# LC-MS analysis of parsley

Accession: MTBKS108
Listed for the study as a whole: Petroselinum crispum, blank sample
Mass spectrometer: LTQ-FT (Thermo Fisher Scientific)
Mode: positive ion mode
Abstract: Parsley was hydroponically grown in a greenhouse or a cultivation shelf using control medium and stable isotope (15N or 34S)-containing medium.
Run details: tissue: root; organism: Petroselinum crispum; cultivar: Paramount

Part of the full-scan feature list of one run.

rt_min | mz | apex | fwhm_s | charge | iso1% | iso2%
74.84 | 239.2120 | 1.1e4 | 34 | - | - | -
74.84 | 376.2863 | 1.1e4 | 25 | - | - | -
74.90 | 520.4678 | 1.6e4 | 21 | - | - | -
74.98 | 716.3562 | 1.0e5 | 38 | - | - | -
74.98 | 520.7157 | 1.6e4 | 42 | - | - | -
75.05 | 566.2520 | 1.5e5 | 29 | 1 | 30 | -
75.05 | 847.4372 | 6.8e4 | 22 | - | - | -
75.12 | 452.2769 | 5.3e4 | 20 | - | - | -
75.12 | 233.0441 | 4.3e4 | 25 | - | - | -
75.19 | 950.4702 | 1.4e5 | 21 | 1 | 57 | -
75.19 | 371.1852 | 5.8e4 | 28 | - | - | -
75.19 | 1105.7759 | 2.8e4 | 33 | - | - | -
75.19 | 675.7517 | 2.2e4 | 28 | - | - | -
75.26 | 484.2536 | 1.7e5 | 25 | - | - | -
75.26 | 489.2079 | 1.1e5 | 21 | - | - | -
75.26 | 505.1826 | 7.5e4 | 21 | - | - | -
75.26 | 964.8302 | 4.8e4 | 65 | - | - | -
75.26 | 244.0603 | 4.4e4 | 24 | - | - | -
75.26 | 959.6802 | 4.1e4 | 64 | - | - | -
75.26 | 843.1006 | 4.1e4 | 28 | - | - | -
75.26 | 328.1173 | 3.6e4 | 19 | - | - | -
75.26 | 490.2211 | 3.4e4 | 21 | - | - | -
75.26 | 677.0227 | 2.3e4 | 104 | - | - | -
75.26 | 551.2545 | 1.8e4 | 51 | - | - | -
75.32 | 203.0336 | 1.2e5 | 24 | - | - | -
75.32 | 477.6064 | 3.1e4 | 15 | - | - | -
75.32 | 563.8411 | 2.4e4 | 30 | - | - | -
75.32 | 520.3368 | 2.1e4 | 70 | - | - | -
75.32 | 381.2426 | 1.5e4 | 37 | - | - | -
75.39 | 863.3263 | 4.1e4 | 19 | - | - | -
75.39 | 343.2369 | 2.1e4 | 33 | - | - | -
75.45 | 751.2353 | 1.5e5 | 26 | 1 | 41 | 18
75.45 | 767.2104 | 7.9e4 | 26 | 1 | 41 | -
75.45 | 967.4185 | 2.8e4 | 81 | - | - | -
75.51 | 323.1272 | 8.6e4 | 18 | - | - | -
75.51 | 355.1169 | 8.0e4 | 18 | - | - | -
75.51 | 1033.3621 | 3.9e4 | 15 | - | - | -
75.51 | 747.0871 | 2.4e4 | 170 | - | - | -
75.51 | 579.2555 | 2.0e4 | 24 | - | - | -
75.51 | 563.8348 | 1.9e4 | 96 | - | - | -
75.59 | 435.2481 | 1.2e5 | 22 | 1 | 26 | -
75.59 | 1119.5023 | 3.8e4 | 15 | - | - | -
75.59 | 231.1012 | 3.4e4 | 22 | - | - | -
75.59 | 476.2764 | 3.0e4 | 18 | - | - | -
75.59 | 403.2215 | 2.3e4 | 46 | - | - | -
75.69 | 596.2629 | 1.3e5 | 20 | 1 | 34 | -
75.69 | 730.3717 | 3.7e4 | 55 | 1 | 44 | -
75.81 | 956.3458 | 6.7e4 | 16 | 1 | 58 | -
75.81 | 401.2062 | 1.3e4 | 13 | - | - | -
75.85 | 627.2211 | 6.6e4 | 17 | - | - | -
75.85 | 719.5118 | 2.1e4 | 16 | - | - | -
75.90 | 387.1406 | 2.2e4 | 18 | - | - | -
75.90 | 526.2638 | 1.7e4 | 57 | - | - | -
75.96 | 499.3261 | 1.6e5 | 22 | 1 | 29 | -
75.96 | 355.2837 | 1.6e5 | 22 | 1 | 19 | -
75.96 | 518.3212 | 1.2e5 | 26 | 1 | 25 | -
75.96 | 717.3453 | 8.6e4 | 22 | 1 | 34 | -
75.96 | 702.3764 | 5.1e4 | 22 | - | - | -
75.96 | 614.3237 | 4.0e4 | 25 | - | - | -
75.96 | 263.2366 | 2.9e4 | 15 | - | - | -
75.96 | 337.2734 | 2.6e4 | 15 | - | - | -
75.96 | 819.2647 | 1.6e4 | 15 | - | - | -
76.18 | 1124.1195 | 2.1e4 | 35 | - | - | -
76.18 | 476.2249 | 1.8e4 | 26 | - | - | -
76.18 | 481.1326 | 1.4e4 | 43 | - | - | -
76.25 | 874.3988 | 1.2e5 | 22 | 1 | 55 | -
76.25 | 698.3477 | 9.3e4 | 26 | - | - | -
76.25 | 671.2691 | 9.0e4 | 22 | 2 | 73 | -
76.25 | 473.1568 | 7.3e4 | 30 | 1 | 30 | -
76.25 | 891.3753 | 6.4e4 | 22 | 1 | 71 | -
76.25 | 907.3483 | 6.4e4 | 26 | 1 | 53 | -
76.25 | 457.1823 | 6.1e4 | 30 | - | - | -
76.25 | 474.6868 | 5.9e4 | 22 | - | - | -
76.25 | 888.8708 | 5.8e4 | 18 | - | - | -
76.25 | 298.6175 | 4.1e4 | 26 | - | - | -
76.25 | 499.2439 | 3.9e4 | 26 | - | - | -
76.25 | 220.1693 | 3.3e4 | 23 | - | - | -
76.25 | 462.1610 | 2.9e4 | 18 | - | - | -
76.25 | 748.6468 | 2.5e4 | 52 | - | - | -
76.25 | 680.2596 | 2.5e4 | 18 | - | - | -
76.25 | 581.2606 | 2.0e4 | 26 | - | - | -
76.25 | 440.2800 | 1.9e4 | 35 | - | - | -
76.25 | 516.9670 | 1.5e4 | 39 | - | - | -
76.33 | 458.2157 | 1.6e5 | 22 | 1 | 27 | -
76.33 | 851.3804 | 9.3e4 | 18 | - | - | -
76.33 | 564.2425 | 5.0e4 | 26 | - | - | -
76.33 | 956.3532 | 4.9e4 | 30 | 1 | 46 | -
76.33 | 843.0942 | 3.4e4 | 55 | - | - | -
76.33 | 519.2689 | 2.3e4 | 26 | - | - | -
76.33 | 921.4634 | 2.0e4 | 43 | - | - | -
76.33 | 368.6015 | 1.7e4 | 51 | - | - | -
76.33 | 520.7147 | 1.5e4 | 51 | - | - | -
76.33 | 610.5640 | 1.2e4 | 34 | - | - | -
76.41 | 1166.4984 | 5.9e4 | 17 | 1 | 67 | -
76.41 | 962.2413 | 3.5e4 | 70 | - | - | -
76.41 | 1105.7360 | 1.7e4 | 22 | - | - | -
76.48 | 732.3014 | 1.3e5 | 21 | 1 | 40 | -
76.54 | 468.3082 | 3.5e4 | 21 | - | - | -
76.54 | 551.2578 | 2.1e4 | 34 | - | - | -
76.61 | 421.2327 | 2.6e4 | 21 | - | - | -
76.61 | 938.3026 | 1.7e4 | 36 | - | - | -
76.67 | 840.4068 | 5.0e4 | 28 | - | - | -
76.67 | 377.2432 | 2.6e4 | 32 | - | - | -
76.67 | 535.1973 | 1.6e4 | 37 | - | - | -
76.75 | 816.2732 | 3.9e4 | 18 | - | - | -
76.83 | 327.0077 | 2.6e4 | 34 | - | - | -
76.83 | 614.7412 | 2.2e4 | 74 | - | - | -
76.83 | 376.2881 | 1.3e4 | 29 | - | - | -
76.90 | 730.3728 | 5.4e4 | 23 | - | - | -
76.90 | 329.0049 | 2.9e4 | 30 | - | - | -
76.90 | 959.6732 | 2.2e4 | 59 | - | - | -
76.90 | 477.7483 | 2.1e4 | 13 | - | - | -
76.90 | 288.1955 | 1.3e4 | 26 | - | - | -
76.95 | 1124.1016 | 1.9e4 | 35 | - | - | -
77.01 | 495.1620 | 1.8e5 | 26 | 1 | 32 | -
77.01 | 490.2066 | 1.8e5 | 21 | 1 | 29 | -
77.01 | 845.2998 | 1.3e5 | 17 | 1 | 48 | -
77.01 | 511.1359 | 1.1e5 | 26 | 1 | 28 | -
77.01 | 391.1379 | 9.1e4 | 21 | 1 | 22 | -
77.01 | 337.2479 | 4.1e4 | 26 | - | - | -
77.01 | 205.0856 | 4.1e4 | 21 | - | - | -
77.01 | 320.2215 | 2.1e4 | 18 | - | - | -
77.01 | 482.1011 | 1.3e4 | 34 | - | - | -
77.05 | 379.2586 | 3.5e4 | 22 | - | - | -
77.05 | 362.2331 | 2.3e4 | 22 | - | - | -
77.10 | 429.2349 | 4.6e4 | 27 | - | - | -
77.18 | 698.3466 | 1.5e5 | 24 | 1 | 46 | -
77.18 | 715.2662 | 1.5e4 | 18 | - | - | -
77.18 | 271.1882 | 1.1e4 | 118 | - | - | -
77.26 | 673.2255 | 1.5e4 | 53 | - | - | -
77.35 | 518.3227 | 1.4e5 | 26 | 1 | 25 | -
77.41 | 666.2677 | 4.3e4 | 16 | - | - | -
77.41 | 520.7150 | 1.2e4 | 35 | - | - | -
77.41 | 355.2303 | 1.1e4 | 53 | - | - | -
77.47 | 701.3713 | 4.1e4 | 21 | 1 | 36 | -
77.47 | 517.3369 | 3.4e4 | 21 | - | - | -
77.47 | 717.3539 | 2.1e4 | 21 | - | - | -
77.53 | 679.3891 | 1.5e5 | 21 | 1 | 39 | -
77.53 | 696.4152 | 1.0e5 | 21 | 1 | 43 | -
77.53 | 964.8237 | 2.5e4 | 23 | - | - | -
77.53 | 355.2836 | 1.9e4 | 14 | - | - | -
77.53 | 440.2769 | 1.8e4 | 18 | - | - | -
77.53 | 261.1118 | 1.4e4 | 18 | - | - | -
77.59 | 939.3220 | 6.7e4 | 19 | 1 | 49 | -
77.59 | 583.2553 | 3.4e4 | 23 | - | - | -
77.59 | 489.3065 | 2.8e4 | 14 | - | - | -
77.59 | 506.3305 | 2.6e4 | 23 | - | - | -
77.59 | 651.1545 | 2.4e4 | 298 | - | - | -
77.59 | 471.2932 | 2.2e4 | 18 | - | - | -
77.71 | 565.1535 | 1.2e4 | 21 | - | - | -
77.71 | 389.2420 | 1.2e4 | 29 | - | - | -
77.79 | 403.2221 | 5.9e4 | 34 | 1 | 20 | -
77.79 | 359.2614 | 2.0e4 | 186 | - | - | -
77.97 | 391.2821 | 1.4e4 | 127 | - | - | -
78.06 | 698.3467 | 1.1e5 | 20 | 1 | 43 | -
78.06 | 435.2485 | 8.5e4 | 56 | 1 | 34 | -
78.06 | 730.3731 | 4.7e4 | 28 | - | - | -
78.06 | 467.2404 | 2.5e4 | 31 | - | - | -
78.15 | 441.2352 | 8.8e4 | 31 | 1 | 21 | -
78.15 | 457.2081 | 7.5e4 | 31 | - | - | -
78.15 | 518.3265 | 4.7e4 | 28 | - | - | -
78.15 | 859.4859 | 4.4e4 | 19 | - | - | -
78.15 | 417.2375 | 2.4e4 | 48 | - | - | -
78.15 | 451.2427 | 1.5e4 | 33 | - | - | -
78.15 | 635.4414 | 1.4e4 | 22 | - | - | -
78.22 | 896.5380 | 8.7e4 | 20 | 1 | 51 | -
78.22 | 962.2477 | 3.4e4 | 61 | - | - | -
78.22 | 455.7516 | 2.3e4 | 28 | - | - | -
78.22 | 489.1569 | 2.2e4 | 23 | - | - | -
78.29 | 964.8194 | 3.4e4 | 65 | - | - | -
78.29 | 967.4220 | 2.7e4 | 135 | - | - | -
78.29 | 1124.1106 | 2.0e4 | 50 | - | - | -
78.29 | 563.8356 | 1.7e4 | 133 | - | - | -
78.35 | 985.4476 | 4.1e4 | 13 | - | - | -
78.35 | 644.2505 | 3.3e4 | 23 | - | - | -
78.35 | 843.0967 | 3.0e4 | 49 | - | - | -
78.35 | 561.1948 | 2.9e4 | 26 | - | - | -
78.35 | 959.6793 | 2.4e4 | 149 | - | - | -
78.35 | 675.7522 | 1.6e4 | 35 | - | - | -
78.35 | 481.7807 | 1.4e4 | 34 | - | - | -
78.35 | 520.4636 | 1.2e4 | 66 | - | - | -
78.35 | 473.2053 | 1.1e4 | 26 | - | - | -
78.40 | 306.2060 | 4.8e4 | 26 | - | - | -
78.40 | 614.7404 | 2.4e4 | 66 | - | - | -
78.40 | 518.8373 | 1.5e4 | 34 | - | - | -
78.45 | 417.1902 | 7.1e4 | 26 | - | - | -
78.59 | 440.2768 | 7.1e4 | 22 | - | - | -
78.59 | 954.3320 | 3.9e4 | 27 | - | - | -
78.71 | 1251.4236 | 4.4e4 | 28 | 1 | 72 | -
78.71 | 485.2866 | 2.5e4 | 80 | - | - | -
78.80 | 389.2059 | 4.4e4 | 20 | - | - | -
78.80 | 566.2509 | 1.1e4 | 64 | - | - | -
78.89 | 840.4064 | 1.2e5 | 20 | 1 | 42 | -
78.89 | 537.3010 | 2.9e4 | 20 | - | - | -
78.89 | 435.2127 | 2.5e4 | 26 | - | - | -
78.97 | 419.2172 | 1.0e5 | 31 | - | - | -
78.97 | 420.2454 | 6.5e4 | 31 | - | - | -
78.97 | 441.1777 | 6.2e4 | 22 | - | - | -
78.97 | 251.1025 | 5.5e4 | 18 | - | - | -
78.97 | 193.1220 | 5.1e4 | 27 | - | - | -
